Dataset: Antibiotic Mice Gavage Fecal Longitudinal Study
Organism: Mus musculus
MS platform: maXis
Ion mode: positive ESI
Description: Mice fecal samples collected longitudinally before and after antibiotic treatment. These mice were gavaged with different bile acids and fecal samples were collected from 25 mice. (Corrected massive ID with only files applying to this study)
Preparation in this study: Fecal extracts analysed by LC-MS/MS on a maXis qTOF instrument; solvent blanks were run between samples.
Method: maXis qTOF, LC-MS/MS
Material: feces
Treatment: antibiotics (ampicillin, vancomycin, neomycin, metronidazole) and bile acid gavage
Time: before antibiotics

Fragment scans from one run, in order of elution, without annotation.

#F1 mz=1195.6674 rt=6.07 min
[147.038, 33] [162.050, 47] [165.093, 34] [165.128, 31] [190.047, 38] [208.060, 999] [209.068, 69] [280.241, 31] [355.262, 138] [356.269, 48] [460.133, 30] [519.322, 33] [562.318, 48] [563.321, 45] [580.320, 177] [581.332, 76] [597.307, 51] [598.333, 185] [615.413, 35] [620.320, 69] [687.276, 36]

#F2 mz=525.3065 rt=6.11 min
[105.035, 56] [107.088, 49] [116.064, 48] [121.105, 71] [132.871, 67] [133.031, 114] [133.107, 68] [135.028, 57] [145.098, 49] [147.092, 49] [150.058, 147] [165.133, 56] [166.082, 60] [184.076, 999] [185.074, 59] [189.123, 48] [193.058, 51] [195.073, 77] [215.134, 56] [219.143, 62] [223.052, 51] [224.109, 71] [240.862, 48] [269.165, 239] [270.169, 60] [297.163, 60] [298.160, 133] [321.264, 103] [325.153, 55] [332.229, 85] [339.269, 90] [347.234, 60] [365.113, 58] [400.246, 99] [445.229, 50] [488.325, 72]

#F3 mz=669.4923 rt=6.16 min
[95.084, 27] [177.164, 29] [181.044, 22] [181.119, 23] [184.070, 25] [187.142, 21] [255.109, 21] [277.137, 30] [277.213, 38] [279.188, 21] [280.196, 21] [280.244, 26] [294.213, 23] [297.245, 26] [327.212, 23] [335.221, 41] [339.268, 35] [357.280, 57] [358.280, 26] [371.229, 22] [468.952, 22] [622.033, 51] [669.494, 999]

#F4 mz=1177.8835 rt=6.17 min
[357.279, 882] [358.283, 238] [375.290, 470] [376.293, 118] [393.301, 69] [767.583, 135] [768.585, 68] [785.594, 999] [786.596, 751] [787.598, 198]

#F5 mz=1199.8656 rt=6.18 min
[415.283, 999] [416.287, 250] [417.289, 34] [433.293, 98] [807.577, 915] [808.580, 469] [809.585, 131]

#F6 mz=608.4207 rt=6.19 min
[195.138, 35] [229.144, 32] [229.198, 37] [339.269, 72] [357.279, 999] [358.245, 36] [358.284, 220] [403.269, 36] [412.779, 35] [432.243, 35] [449.253, 99] [450.274, 58] [467.255, 31]

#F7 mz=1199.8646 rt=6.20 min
[415.282, 999] [416.285, 271] [417.289, 33] [433.292, 97] [807.574, 732] [808.577, 394] [809.580, 104]

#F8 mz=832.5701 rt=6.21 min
[154.997, 31] [155.016, 44] [198.051, 34] [216.062, 41] [229.048, 52] [268.261, 67] [299.259, 698] [300.267, 95] [357.275, 77] [379.221, 79] [383.328, 43] [422.262, 295] [423.271, 46] [437.274, 37] [438.360, 60] [440.232, 89] [440.278, 999] [441.278, 361] [442.275, 83] [443.281, 41]

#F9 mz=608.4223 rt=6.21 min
[110.074, 33] [137.136, 44] [195.137, 62] [215.187, 37] [221.156, 53] [261.186, 43] [321.259, 45] [357.279, 999] [358.287, 217] [412.279, 46] [449.257, 100] [467.281, 34] [608.421, 46]

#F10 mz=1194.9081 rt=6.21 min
[357.279, 188] [358.283, 37] [375.288, 135] [376.295, 32] [410.328, 389] [411.331, 101] [415.282, 999] [416.285, 45] [433.291, 100] [785.590, 300] [786.597, 158] [787.584, 38] [807.573, 733] [808.580, 58]

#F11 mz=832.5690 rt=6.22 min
[189.129, 30] [198.053, 38] [268.261, 81] [299.258, 835] [300.258, 166] [357.280, 43] [379.231, 64] [422.268, 321] [423.270, 64] [437.194, 39] [437.257, 34] [438.196, 41] [440.277, 999] [441.275, 168] [442.276, 35] [443.280, 45]

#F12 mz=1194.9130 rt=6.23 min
[357.279, 215] [358.284, 43] [375.287, 121] [408.314, 57] [410.326, 390] [411.328, 90] [413.267, 270] [414.269, 40] [415.220, 37] [415.282, 999] [416.284, 68] [433.293, 110] [785.596, 208] [786.599, 131] [787.609, 37] [805.553, 63] [807.575, 721] [808.579, 87]

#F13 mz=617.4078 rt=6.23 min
[101.062, 48] [116.994, 40] [141.071, 37] [181.109, 38] [195.134, 55] [209.110, 40] [221.161, 41] [235.159, 36] [257.228, 58] [261.184, 70] [311.240, 36] [321.264, 70] [325.224, 44] [338.266, 43] [339.268, 125] [340.267, 44] [357.280, 999] [358.280, 279] [359.283, 40] [373.252, 47] [374.327, 36] [375.228, 40] [399.303, 38] [404.163, 40] [413.181, 54] [415.200, 48] [415.275, 42] [425.174, 42] [431.194, 48] [432.212, 48] [433.262, 40] [449.206, 35] [451.206, 45] [601.480, 36] [608.270, 35]

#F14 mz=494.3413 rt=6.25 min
[81.072, 43] [85.027, 65] [86.098, 65] [87.099, 40] [104.076, 40] [104.105, 98] [107.048, 50] [109.068, 50] [120.081, 35] [122.956, 43] [123.043, 250] [125.001, 87] [135.124, 38] [157.102, 35] [172.119, 41] [173.096, 57] [183.057, 35] [184.072, 999] [185.079, 35] [192.043, 39] [205.009, 39] [207.012, 40] [207.060, 41] [210.150, 38] [213.170, 48] [261.191, 49] [306.244, 45] [315.235, 41] [328.139, 35] [333.242, 204] [334.252, 59] [392.175, 41] [394.288, 35] [431.192, 37] [435.246, 52] [436.277, 49]

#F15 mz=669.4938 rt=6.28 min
[95.054, 58] [109.105, 51] [111.043, 78] [123.046, 64] [127.076, 53] [129.105, 71] [133.067, 74] [139.116, 81] [159.114, 58] [193.088, 51] [198.108, 56] [207.107, 56] [215.138, 77] [229.154, 52] [237.211, 61] [243.198, 63] [257.211, 68] [267.137, 59] [277.135, 62] [277.220, 59] [314.214, 52] [344.173, 67] [344.214, 72] [355.264, 79] [357.281, 55] [375.297, 64] [379.296, 54] [622.039, 235] [666.382, 71] [667.467, 51] [669.492, 999]

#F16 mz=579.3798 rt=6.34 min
[146.060, 999] [147.064, 52] [174.055, 519] [188.071, 109] [192.066, 815] [193.072, 32] [205.097, 126] [213.162, 48] [245.156, 33] [321.255, 58] [337.255, 34] [339.268, 57] [355.263, 551] [356.265, 50] [543.354, 35]

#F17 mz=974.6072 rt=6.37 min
[162.077, 36] [174.055, 49] [180.091, 34] [192.066, 999] [193.067, 142] [221.217, 34] [263.255, 33] [337.264, 33] [355.262, 139] [357.234, 32] [373.274, 34] [388.327, 39] [413.367, 32] [455.030, 41] [455.299, 33] [470.292, 32] [470.356, 33] [480.257, 37] [528.356, 39] [546.315, 64] [553.374, 32] [559.334, 32] [564.309, 61] [564.347, 40] [581.210, 40] [582.350, 39] [583.347, 32] [585.196, 39] [604.324, 608] [605.337, 308] [606.319, 122] [620.277, 33] [662.258, 37]

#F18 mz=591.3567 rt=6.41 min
[116.073, 284] [128.065, 65] [137.133, 61] [160.122, 70] [177.018, 58] [177.053, 124] [180.096, 113] [183.030, 66] [188.145, 566] [195.030, 111] [217.190, 58] [222.128, 683] [223.127, 146] [224.128, 62] [241.154, 64] [277.083, 94] [281.171, 64] [285.076, 82] [289.076, 59] [297.081, 68] [319.183, 75] [335.213, 999] [336.210, 242] [343.283, 62] [344.173, 97] [350.163, 66] [361.064, 62] [363.210, 482] [364.207, 96] [373.106, 103] [379.041, 60] [386.149, 75] [391.118, 130] [414.231, 60] [553.565, 61] [571.393, 57]

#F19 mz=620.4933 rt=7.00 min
[136.087, 30] [204.969, 38] [250.981, 39] [273.222, 34] [285.950, 32] [289.937, 30] [290.924, 47] [291.940, 39] [317.210, 45] [318.215, 48] [319.217, 36] [321.240, 999] [322.244, 179] [323.245, 34] [331.956, 66] [349.234, 33] [351.961, 36] [353.953, 54] [393.970, 102] [413.984, 32] [415.973, 79] [455.991, 152] [457.988, 76] [475.992, 76] [476.986, 49] [477.993, 198] [478.992, 31] [539.934, 43] [540.004, 551] [541.011, 31] [558.014, 193] [602.022, 47]

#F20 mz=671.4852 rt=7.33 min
[91.054, 35] [109.105, 54] [147.116, 42] [155.099, 44] [173.117, 38] [191.155, 56] [197.129, 33] [247.244, 45] [252.196, 48] [259.206, 34] [277.220, 50] [282.272, 32] [283.268, 32] [317.204, 52] [318.227, 35] [319.224, 999] [320.220, 83] [320.262, 39] [321.232, 57] [322.313, 32] [323.218, 40] [345.235, 45] [346.157, 33] [346.265, 239] [347.276, 89] [361.277, 32] [371.189, 34] [375.179, 39] [375.249, 469] [468.308, 31] [505.312, 33]

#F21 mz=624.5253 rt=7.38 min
[323.255, 999] [324.259, 209] [540.007, 40] [622.029, 273]

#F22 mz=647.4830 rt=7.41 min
[226.016, 32] [323.270, 59] [345.235, 191] [346.273, 999] [347.219, 735] [347.273, 237] [348.222, 144] [348.278, 68] [349.226, 58] [645.457, 51]

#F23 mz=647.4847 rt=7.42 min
[184.075, 54] [201.122, 52] [206.059, 37] [226.012, 37] [227.205, 37] [233.112, 39] [261.224, 45] [269.141, 40] [275.200, 42] [279.222, 96] [294.097, 53] [302.225, 38] [321.235, 37] [323.253, 50] [324.262, 37] [338.248, 40] [344.220, 64] [345.237, 313] [346.270, 999] [347.219, 922] [347.276, 412] [348.176, 40] [348.216, 151] [349.190, 56] [349.226, 78] [354.023, 49] [375.252, 63] [459.383, 35] [645.461, 48]

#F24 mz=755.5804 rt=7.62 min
[117.033, 61] [142.943, 44] [148.099, 48] [175.147, 46] [184.078, 45] [263.143, 43] [305.133, 46] [321.201, 44] [321.240, 181] [339.184, 43] [365.249, 47] [366.314, 43] [456.325, 102] [457.258, 51] [457.329, 999] [458.328, 354] [459.300, 47] [524.303, 45]

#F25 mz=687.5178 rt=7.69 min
[333.239, 999] [334.241, 230] [377.268, 352] [378.271, 138]

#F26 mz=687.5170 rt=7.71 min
[147.119, 30] [203.134, 34] [293.219, 30] [333.240, 999] [334.243, 133] [335.246, 44] [377.266, 354] [378.272, 118]

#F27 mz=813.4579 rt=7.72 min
[101.060, 53] [110.107, 60] [133.086, 51] [139.115, 66] [149.143, 52] [184.074, 137] [187.138, 58] [221.160, 92] [263.249, 75] [264.236, 71] [291.245, 58] [335.160, 64] [337.276, 295] [338.168, 56] [338.248, 88] [352.052, 52] [357.265, 51] [365.203, 49] [377.210, 125] [377.264, 999] [378.268, 330] [386.157, 66] [387.168, 108] [403.152, 75] [413.173, 123] [414.177, 103] [427.344, 48] [443.116, 61] [443.189, 68] [455.248, 56] [457.330, 105] [458.258, 97] [459.297, 54] [459.345, 578] [460.340, 101] [463.327, 78]

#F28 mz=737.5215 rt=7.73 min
[107.088, 30] [245.231, 39] [263.234, 57] [264.231, 34] [337.285, 38] [377.265, 564] [378.194, 33] [378.271, 999] [379.273, 705] [380.276, 217] [380.315, 38] [381.276, 64] [382.276, 82] [383.248, 91] [383.751, 34] [409.203, 67] [410.210, 31]

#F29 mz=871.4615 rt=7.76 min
[114.114, 59] [136.082, 47] [147.077, 116] [162.906, 321] [177.048, 48] [229.158, 51] [243.218, 42] [244.067, 60] [244.129, 371] [245.130, 64] [275.216, 55] [358.147, 42] [373.305, 42] [377.266, 999] [378.268, 266] [379.269, 109] [391.208, 40] [397.203, 39] [473.259, 40] [479.369, 39] [494.226, 37] [500.336, 54] [513.345, 58] [514.280, 51] [515.324, 93] [517.185, 38] [517.227, 37] [517.370, 66] [626.426, 55] [647.395, 53] [830.588, 38]

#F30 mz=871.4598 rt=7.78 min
[107.081, 34] [151.072, 30] [162.875, 47] [162.911, 127] [177.122, 38] [182.085, 30] [185.076, 33] [227.096, 34] [244.131, 157] [280.230, 33] [292.233, 37] [307.225, 33] [329.223, 31] [377.267, 999] [378.270, 263] [379.277, 49] [440.271, 38] [515.284, 36] [515.328, 120] [869.623, 36]

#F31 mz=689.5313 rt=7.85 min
[331.223, 91] [332.231, 114] [333.236, 32] [335.257, 285] [336.261, 38] [377.266, 999] [378.268, 211] [379.273, 38]

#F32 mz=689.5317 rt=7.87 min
[331.227, 83] [332.229, 42] [333.235, 39] [335.257, 241] [336.258, 85] [336.286, 78] [377.265, 999] [378.270, 228] [379.273, 36]

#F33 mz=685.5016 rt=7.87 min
[331.224, 999] [332.231, 176] [335.259, 155] [377.266, 407]

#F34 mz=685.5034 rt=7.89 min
[96.090, 49] [116.067, 50] [155.012, 51] [186.135, 60] [187.146, 47] [194.998, 47] [266.772, 59] [287.135, 57] [317.137, 50] [331.223, 999] [332.145, 66] [332.227, 91] [335.175, 101] [335.257, 216] [348.306, 47] [361.203, 57] [362.205, 63] [364.276, 60] [367.245, 47] [377.204, 47] [377.266, 502] [378.267, 80] [456.346, 60] [495.365, 47] [591.402, 47]

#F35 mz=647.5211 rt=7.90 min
[75.961, 36] [122.110, 39] [165.019, 40] [197.128, 35] [200.025, 40] [203.177, 42] [253.198, 38] [302.173, 41] [323.179, 47] [331.180, 40] [331.224, 449] [332.221, 300] [333.230, 63] [334.991, 56] [335.257, 999] [336.258, 353] [336.286, 303] [337.171, 47] [337.275, 70] [372.254, 44] [471.384, 164] [472.372, 90] [473.378, 35] [533.209, 40] [644.397, 59] [645.462, 68]

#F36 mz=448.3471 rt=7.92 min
[85.028, 40] [107.091, 51] [131.092, 43] [135.121, 66] [137.063, 45] [144.105, 109] [145.028, 112] [147.039, 63] [150.069, 48] [151.076, 999] [152.083, 154] [153.055, 97] [165.054, 63] [167.066, 45] [188.182, 58] [189.088, 47] [191.100, 50] [205.124, 115] [344.989, 42] [412.327, 51]

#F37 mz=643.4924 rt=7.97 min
[111.118, 32] [151.113, 35] [185.098, 35] [245.226, 52] [264.243, 39] [295.258, 57] [331.225, 999] [332.227, 217] [333.238, 49] [335.255, 559] [336.260, 42]

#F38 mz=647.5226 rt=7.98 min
[84.084, 31] [86.098, 38] [331.223, 165] [332.229, 148] [335.211, 60] [335.254, 999] [336.259, 208] [337.261, 40] [347.257, 35]

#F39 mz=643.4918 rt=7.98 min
[295.266, 42] [331.224, 999] [332.228, 175] [335.255, 283]

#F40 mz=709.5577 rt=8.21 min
[349.273, 45] [351.221, 34] [353.266, 999] [354.270, 197] [355.269, 51] [379.283, 621] [380.288, 159] [449.297, 34]
